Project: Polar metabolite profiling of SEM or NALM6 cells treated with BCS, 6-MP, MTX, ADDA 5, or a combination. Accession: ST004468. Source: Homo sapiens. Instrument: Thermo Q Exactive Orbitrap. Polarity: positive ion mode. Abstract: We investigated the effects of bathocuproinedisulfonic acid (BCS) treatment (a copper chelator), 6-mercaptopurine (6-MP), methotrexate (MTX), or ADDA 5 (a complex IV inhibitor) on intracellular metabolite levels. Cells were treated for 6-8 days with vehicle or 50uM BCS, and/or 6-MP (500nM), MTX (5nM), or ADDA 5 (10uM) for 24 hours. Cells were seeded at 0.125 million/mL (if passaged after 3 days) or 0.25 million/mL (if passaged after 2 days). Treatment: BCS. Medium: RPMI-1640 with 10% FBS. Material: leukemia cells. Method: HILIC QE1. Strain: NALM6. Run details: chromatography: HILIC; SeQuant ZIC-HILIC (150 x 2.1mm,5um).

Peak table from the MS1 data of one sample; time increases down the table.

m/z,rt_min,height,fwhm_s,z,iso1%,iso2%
257.112,2.97,5.7e5,32,-,-,-
212.102,2.97,5.0e5,27,-,-,-
423.150,2.97,4.6e5,18,-,-,-
190.061,2.97,3.2e5,13,-,-,-
316.041,2.97,3.1e5,30,-,-,-
396.139,2.97,2.8e5,38,-,-,-
502.243,2.97,2.6e5,43,-,-,-
354.074,2.97,2.5e5,13,-,-,-
910.848,2.97,2.5e5,10,-,-,-
194.044,2.97,2.3e5,38,-,-,-
155.075,2.97,2.3e5,8,-,-,-
354.119,2.97,2.1e5,33,-,-,-
707.540,2.97,2.1e5,11,-,-,-
245.113,2.97,1.9e5,21,-,-,-
89.071,2.97,1.5e5,18,-,-,-
167.092,3.00,6.2e5,14,-,-,-
124.094,3.00,5.9e5,10,-,-,-
152.082,3.00,3.1e5,19,-,-,-
235.069,3.00,2.4e5,22,-,-,-
120.044,3.00,2.3e5,72,-,-,-
341.097,3.03,8.1e5,43,-,-,-
157.035,3.03,5.4e5,10,-,-,-
139.050,3.03,5.0e5,40,-,-,-
79.023,3.03,4.9e5,10,-,-,-
120.065,3.03,4.8e5,25,-,-,-
228.097,3.03,4.7e5,10,-,-,-
253.081,3.03,3.8e5,27,-,-,-
200.055,3.03,3.2e5,14,-,-,-
193.060,3.03,3.2e5,56,-,-,-
369.092,3.03,3.0e5,41,-,-,-
154.061,3.03,2.5e5,16,-,-,-
311.123,3.03,2.3e5,16,-,-,-
221.055,3.03,2.2e5,38,-,-,-
383.073,3.03,2.2e5,19,-,-,-
158.081,3.03,2.1e5,65,-,-,-
255.108,3.03,1.9e5,10,-,-,-
84.044,3.03,1.6e5,8,-,-,-
124.039,3.03,1.6e5,13,-,-,-
254.084,3.03,1.4e5,25,-,-,-
482.905,3.05,7.1e5,22,-,-,-
232.154,3.05,6.5e5,18,-,-,-
257.090,3.05,4.3e5,8,-,-,-
120.047,3.05,4.1e5,11,-,-,-
460.041,3.05,3.8e5,16,-,-,-
196.108,3.05,3.7e5,37,-,-,-
284.123,3.05,2.2e5,41,-,-,-
79.023,3.08,5.2e5,10,-,-,-
80.020,3.08,5.1e5,11,-,-,-
126.066,3.08,3.1e5,38,-,-,-
184.108,3.08,2.8e5,16,-,-,-
79.024,3.08,1.8e5,8,-,-,-
126.087,3.08,1.5e5,11,-,-,-
102.055,3.13,7.6e5,17,-,-,-
79.018,3.13,2.4e5,10,-,-,-
209.055,3.13,2.1e5,16,-,-,-
257.089,3.16,5.6e5,16,-,-,-
150.055,3.16,3.7e5,35,-,-,-
257.094,3.16,2.6e5,27,-,-,-
268.092,3.16,2.6e5,51,-,-,-
169.068,3.16,1.9e5,10,-,-,-
866.002,3.16,1.3e5,14,-,-,-
240.080,3.18,8.2e5,17,-,-,-
215.066,3.18,8.1e5,27,-,-,-
452.927,3.18,7.6e5,22,-,-,-
246.060,3.18,7.5e5,29,-,-,-
185.081,3.18,7.4e5,19,-,-,-
258.073,3.18,6.6e5,35,-,-,-
846.904,3.18,5.1e5,19,1,42,-
121.039,3.18,4.3e5,24,-,-,-
216.086,3.18,4.0e5,19,-,-,-
724.525,3.18,3.6e5,10,-,-,-
202.180,3.18,2.9e5,24,-,-,-
283.078,3.18,2.6e5,65,-,-,-
245.095,3.18,2.4e5,40,-,-,-
563.053,3.18,2.3e5,30,-,-,-
774.597,3.18,2.3e5,19,-,-,-
381.170,3.18,2.3e5,81,-,-,-
311.087,3.18,2.2e5,65,-,-,-
242.113,3.18,2.1e5,44,-,-,-
419.112,3.18,2.0e5,57,-,-,-
286.139,3.18,1.9e5,25,-,-,-
211.107,3.18,1.4e5,11,-,-,-
257.062,3.21,8.1e5,33,-,-,-
193.077,3.21,5.7e5,13,-,-,-
169.060,3.21,5.6e5,19,-,-,-
329.097,3.21,4.8e5,33,-,-,-
133.076,3.21,4.4e5,17,-,-,-
841.948,3.21,4.2e5,22,-,-,-
119.060,3.21,4.2e5,16,-,-,-
267.083,3.21,2.8e5,89,-,-,-
772.583,3.21,2.7e5,6,-,-,-
303.070,3.21,2.5e5,13,-,-,-
163.050,3.21,2.2e5,57,-,-,-
184.084,3.21,2.1e5,19,-,-,-
594.041,3.21,1.9e5,17,-,-,-
311.171,3.21,1.9e5,6,-,-,-
147.076,3.21,1.8e5,14,-,-,-
136.112,3.21,1.5e5,124,-,-,-
241.118,3.21,1.5e5,10,-,-,-
147.091,3.21,1.2e5,14,-,-,-
289.065,3.24,4.7e5,13,-,-,-
285.107,3.24,3.3e5,51,-,-,-
176.091,3.24,1.5e5,14,-,-,-
420.318,3.24,1.4e5,36,-,-,-
191.100,3.24,1.4e5,30,-,-,-
169.086,3.24,1.3e5,21,-,-,-
211.088,3.26,5.8e5,17,-,-,-
207.073,3.26,3.7e5,14,-,-,-
449.968,3.26,3.6e5,37,-,-,-
154.073,3.26,3.5e5,14,-,-,-
229.118,3.26,2.8e5,24,-,-,-
293.076,3.26,2.2e5,24,-,-,-
263.069,3.26,1.9e5,8,-,-,-
103.086,3.26,1.7e5,11,-,-,-
185.078,3.29,4.8e5,10,-,-,-
446.002,3.29,4.2e5,13,-,-,-
420.955,3.29,2.7e5,79,-,-,-
434.100,3.29,2.1e5,17,-,-,-
146.117,3.29,1.9e5,13,-,-,-
548.228,3.29,1.7e5,25,-,-,-
188.099,3.29,1.3e5,10,-,-,-
139.074,3.32,5.8e5,14,-,-,-
72.068,3.32,5.2e5,11,-,-,-
125.092,3.32,2.2e5,13,-,-,-
135.080,3.32,1.5e5,41,-,-,-
140.081,3.34,8.1e5,13,-,-,-
140.070,3.34,8.0e5,11,-,-,-
126.055,3.34,7.6e5,30,-,-,-
153.077,3.34,7.1e5,10,-,-,-
179.081,3.34,5.2e5,100,-,-,-
403.118,3.34,4.0e5,24,-,-,-
200.102,3.34,3.9e5,14,-,-,-
270.096,3.34,3.8e5,32,-,-,-
163.097,3.34,3.7e5,17,-,-,-
188.091,3.34,3.7e5,62,-,-,-
185.026,3.34,3.2e5,16,-,-,-
202.107,3.34,2.7e5,60,-,-,-
197.063,3.34,2.2e5,24,-,-,-
150.127,3.34,1.5e5,97,-,-,-
122.060,3.34,1.3e5,16,-,-,-
124.124,3.37,5.1e5,11,-,-,-
124.095,3.37,2.9e5,6,-,-,-
126.102,3.37,2.0e5,14,-,-,-
101.034,3.37,1.7e5,60,-,-,-
144.065,3.40,6.6e5,16,-,-,-
290.086,3.40,5.0e5,13,-,-,-
299.123,3.40,3.9e5,27,-,-,-
350.157,3.40,2.5e5,57,-,-,-
367.059,3.40,2.4e5,73,-,-,-
278.113,3.40,1.9e5,35,-,-,-
113.107,3.40,1.5e5,8,-,-,-
256.966,3.40,1.4e5,33,-,-,-
152.016,3.40,1.3e5,29,-,-,-
167.154,3.40,1.3e5,25,-,-,-
152.070,3.42,8.3e5,13,-,-,-
136.087,3.42,7.0e5,27,-,-,-
156.076,3.42,5.7e5,17,-,-,-
115.039,3.42,5.2e5,17,-,-,-
170.092,3.42,2.2e5,22,-,-,-
357.092,3.42,1.7e5,25,-,-,-
129.065,3.42,1.4e5,24,-,-,-
102.091,3.42,1.4e5,16,-,-,-
398.011,3.42,1.3e5,16,-,-,-
816.930,3.45,6.2e5,111,1,44,-
114.068,3.45,4.3e5,11,-,-,-
266.065,3.45,3.5e5,29,-,-,-
254.107,3.45,3.2e5,84,-,-,-
337.048,3.45,2.0e5,14,-,-,-
167.095,3.45,1.5e5,6,-,-,-
252.097,3.45,1.4e5,40,-,-,-
216.100,3.45,1.2e5,22,-,-,-
365.996,3.45,8.7e4,11,-,-,-
271.092,3.48,7.1e5,22,-,-,-
332.330,3.48,6.7e5,35,-,-,-
257.090,3.48,5.8e5,24,-,-,-
113.075,3.48,4.6e5,11,-,-,-
97.076,3.48,2.0e5,16,-,-,-
215.091,3.48,1.6e5,17,-,-,-
233.113,3.50,2.0e5,35,-,-,-
172.079,3.53,1.8e5,24,-,-,-
272.999,3.53,1.7e5,29,-,-,-
131.034,3.55,6.5e5,14,-,-,-
109.076,3.55,2.5e5,27,-,-,-
136.021,3.55,2.0e5,95,-,-,-
113.023,3.55,1.6e5,8,-,-,-
442.037,3.55,1.4e5,14,-,-,-
169.068,3.55,1.3e5,8,-,-,-
110.071,3.55,8.8e4,13,-,-,-
129.104,3.58,8.0e5,5,-,-,-
153.065,3.58,6.2e5,41,-,-,-
342.027,3.58,2.7e5,21,-,-,-
324.017,3.61,3.1e5,14,-,-,-
359.054,3.61,1.5e5,13,-,-,-
333.334,3.61,1.3e5,33,-,-,-
285.053,3.63,5.1e5,36,-,-,-
445.945,3.63,3.1e5,19,-,-,-
257.022,3.63,1.5e5,59,-,-,-
217.107,3.63,1.3e5,24,-,-,-
241.154,3.66,6.4e5,21,-,-,-
147.055,3.66,1.2e5,25,-,-,-
